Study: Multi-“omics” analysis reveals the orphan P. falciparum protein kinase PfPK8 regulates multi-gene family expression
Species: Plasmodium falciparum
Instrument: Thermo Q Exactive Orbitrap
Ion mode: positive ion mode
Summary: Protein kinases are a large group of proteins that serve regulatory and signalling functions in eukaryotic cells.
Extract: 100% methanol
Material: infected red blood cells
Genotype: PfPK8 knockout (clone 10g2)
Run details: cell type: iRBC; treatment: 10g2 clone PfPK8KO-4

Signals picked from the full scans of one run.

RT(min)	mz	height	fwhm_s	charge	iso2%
6.32	866.586	1.4e5	6	-	-
6.33	87.511	4.6e5	7	-	-
6.33	788.771	4.2e5	29	-	-
6.33	761.735	3.6e5	11	-	-
6.35	87.400	9.1e5	12	-	-
6.35	339.290	4.6e5	4	-	-
6.35	799.669	2.1e5	7	-	-
6.36	735.641	1.6e5	7	-	-
6.38	166.050	3.8e5	7	-	-
6.39	908.258	3.2e5	9	-	-
6.39	101.071	1.3e5	35	-	-
6.41	836.769	4.4e5	49	-	-
6.41	90.409	3.5e5	17	-	-
6.41	90.633	2.8e5	9	-	-
6.41	90.520	1.5e5	18	-	-
6.42	846.754	8.7e5	77	-	-
6.42	86.066	4.1e5	13	-	-
6.42	821.743	2.5e5	14	-	-
6.42	132.065	1.5e5	10	-	-
6.42	246.133	1.3e5	13	-	-
6.44	870.754	8.6e5	58	-	-
6.44	158.154	1.5e5	8	-	-
6.44	239.139	1.4e5	10	-	-
6.44	234.134	1.3e5	6	-	-
6.44	274.274	1.2e5	12	-	-
6.46	146.980	5.3e5	85	-	-
6.46	279.159	3.5e5	92	-	-
6.46	615.404	2.4e5	16	-	-
6.46	530.282	2.3e5	9	-	-
6.46	87.175	2.3e5	7	-	-
6.46	686.572	2.1e5	7	-	-
6.46	476.250	1.2e5	12	-	-
6.47	87.847	3.0e5	24	-	-
6.47	284.222	2.7e5	12	-	-
6.47	251.164	2.2e5	22	-	-
6.51	649.632	3.3e5	24	-	-
6.51	1004.785	2.5e5	8	-	-
6.51	255.145	2.4e5	7	-	-
6.52	87.400	7.2e5	14	-	-
6.52	729.525	1.3e5	9	-	-
6.54	901.805	7.9e5	84	-	-
6.54	847.757	5.0e5	51	-	-
6.54	650.643	3.4e5	8	-	-
6.54	250.188	2.4e5	45	-	-
6.55	606.553	6.1e5	20	-	-
6.55	86.066	3.5e5	6	-	-
6.55	732.604	3.0e5	6	-	-
6.55	895.756	2.8e5	32	-	-
6.55	265.180	1.6e5	22	-	-
6.55	807.575	1.3e5	8	-	-
6.57	884.612	3.2e5	16	-	-
6.57	878.575	2.4e5	10	-	-
6.57	810.529	2.1e5	19	-	-
6.57	746.497	1.3e5	7	-	-
6.57	861.771	1.2e5	8	-	-
6.58	878.812	8.0e5	82	-	-
6.58	862.785	5.3e5	55	-	-
6.58	217.107	3.6e5	7	-	-
6.58	643.604	2.8e5	7	-	-
6.58	90.520	1.4e5	12	-	-
6.60	896.769	1.2e6	59	-	-
6.60	894.753	3.7e5	41	-	-
6.60	90.633	3.6e5	18	-	-
6.60	578.521	3.6e5	10	-	-
6.60	86.066	3.0e5	19	-	-
6.60	821.742	2.4e5	10	-	-
6.61	314.280	8.8e5	46	1	-
6.61	922.783	5.5e5	48	-	-
6.61	864.799	4.1e5	7	-	-
6.61	161.096	3.0e5	5	-	-
6.61	130.966	1.5e5	19	-	-
6.61	735.641	1.3e5	29	-	-
6.63	803.634	3.0e5	13	-	-
6.63	1030.803	2.4e5	11	-	-
6.63	185.128	1.8e5	24	-	-
6.65	858.754	2.3e5	27	-	-
6.66	789.552	6.4e5	66	-	-
6.66	806.568	2.8e5	8	-	-
6.66	839.561	2.1e5	5	-	-
6.68	179.106	4.6e5	13	-	-
6.68	678.507	3.6e5	23	-	-
6.68	793.559	3.6e5	4	-	-
6.68	879.818	3.3e5	52	-	-
6.69	868.737	2.5e5	28	-	-
6.69	302.306	1.9e5	7	-	-
6.71	605.548	9.7e5	85	-	-
6.71	90.520	2.4e5	11	-	-
6.71	906.260	1.9e5	10	-	-
6.73	1133.305	2.6e5	24	-	-
6.73	497.338	1.6e5	9	-	-
6.74	739.510	2.0e5	17	-	-
6.76	869.740	2.2e5	7	-	-
6.77	1207.325	2.5e5	5	-	-
6.79	90.744	2.1e5	9	-	-
6.79	530.283	1.9e5	10	-	-
6.80	899.789	8.7e5	82	-	-
6.80	822.753	7.5e5	73	1	-
6.80	288.289	3.4e5	12	-	-
6.80	343.197	1.7e5	9	-	-
6.82	849.773	9.0e5	76	-	-
6.82	871.758	5.3e5	56	-	-
6.82	166.050	3.3e5	6	-	-
6.82	888.799	2.8e5	33	-	-
6.82	764.531	2.2e5	33	-	-
6.82	800.613	2.2e5	8	-	-
6.82	651.647	1.7e5	26	-	-
6.83	834.755	2.9e5	5	-	-
6.83	171.101	2.8e5	8	-	-
6.83	362.217	2.5e5	9	-	-
6.83	835.604	1.6e5	8	-	-
6.85	920.768	3.3e5	8	-	-
6.85	852.791	3.3e5	33	-	-
6.85	837.773	2.4e5	21	-	-
6.85	262.165	2.1e5	11	-	-
6.85	787.527	1.7e5	6	-	-
6.85	587.544	1.6e5	7	-	-
6.87	880.591	6.3e5	69	-	-
6.87	87.400	5.3e5	15	-	-
6.87	90.633	4.2e5	13	-	-
6.87	923.788	3.7e5	33	-	-
6.87	708.545	2.3e5	14	-	-
6.87	868.591	2.2e5	15	-	-
6.87	887.789	1.9e5	19	-	-
6.88	902.815	1.1e6	86	-	-
6.88	873.773	1.1e6	63	-	-
6.88	90.409	4.9e5	19	-	-
6.88	925.804	4.3e5	45	1	-
6.88	691.510	3.5e5	48	-	-
6.88	90.521	2.5e5	9	-	-
6.88	90.744	2.1e5	10	-	-
6.88	729.525	1.8e5	10	-	-
6.88	787.540	1.5e5	35	-	-
6.90	877.804	1.3e6	86	-	-
6.90	693.525	3.5e5	42	-	-
6.90	890.813	2.8e5	31	-	-
6.90	276.144	1.9e5	15	-	-
6.91	144.982	1.0e6	103	-	-
6.91	851.788	7.9e5	72	-	-
6.91	897.773	6.8e5	56	-	-
6.91	161.096	3.0e5	11	-	-
6.91	884.770	2.2e5	17	-	-
6.91	1004.787	2.2e5	19	-	-
6.91	921.774	2.0e5	13	-	-
6.91	86.066	1.9e5	10	-	-
6.91	865.803	1.9e5	9	-	-
6.93	905.835	3.9e5	68	-	-
6.93	866.584	3.0e5	8	-	-
6.93	304.176	2.4e5	6	-	-
6.93	904.590	1.6e5	26	-	-
6.93	794.724	1.4e5	10	-	-
6.95	788.548	1.2e6	69	-	-
6.95	812.545	8.5e5	79	-	-
6.95	924.800	7.0e5	64	-	-
6.95	100.076	5.6e5	24	-	-
6.95	820.738	4.5e5	44	-	-
6.95	860.769	3.2e5	52	1	-
6.95	845.741	3.1e5	29	-	-
6.95	886.784	2.8e5	10	-	-
6.95	172.169	2.7e5	15	-	-
6.95	290.160	2.5e5	11	-	-
6.95	284.222	2.5e5	5	-	-
6.96	130.966	2.4e5	4	-	-
6.96	948.798	2.0e5	14	-	-
6.96	441.252	1.4e5	4	-	-
6.99	90.744	2.5e5	8	-	-
6.99	1133.310	1.8e5	11	-	-
6.99	470.370	1.8e5	12	-	-
7.01	87.839	2.0e5	27	-	-
7.01	163.075	1.5e5	11	-	-
7.02	836.542	2.9e5	48	-	-
7.02	239.149	1.3e5	18	-	-
7.04	274.274	6.3e5	29	-	-
7.04	660.556	1.7e5	10	-	-
7.04	946.785	1.4e5	17	-	-
7.04	183.102	1.4e5	26	-	-
7.06	863.789	3.3e5	32	-	-
7.06	983.275	1.7e5	5	-	-
7.07	158.154	1.5e5	9	-	-
7.09	903.820	7.0e5	67	-	-
7.09	200.201	3.0e5	30	-	-
7.09	1030.804	2.5e5	10	1	-
7.09	839.561	2.2e5	21	1	-
7.09	889.804	1.9e5	22	-	-
7.09	754.537	1.7e5	6	-	-
7.10	875.788	1.3e6	88	-	-
7.10	578.523	3.1e5	26	-	-
7.10	87.839	2.2e5	4	-	-
7.10	891.817	2.0e5	11	-	-
7.10	778.573	1.8e5	9	-	-
7.14	777.552	1.6e5	13	-	-
7.14	702.546	1.5e5	10	-	-
7.15	813.550	4.5e5	80	-	-
7.15	838.557	3.8e5	72	-	-
7.15	824.762	1.3e5	13	-	-
7.15	86.066	1.3e5	15	-	-
7.15	87.951	1.3e5	17	-	-
7.17	904.829	5.7e5	83	-	-
7.17	144.138	4.6e5	59	-	-
7.17	134.081	1.8e5	7	-	-
7.20	879.580	1.8e5	13	-	-
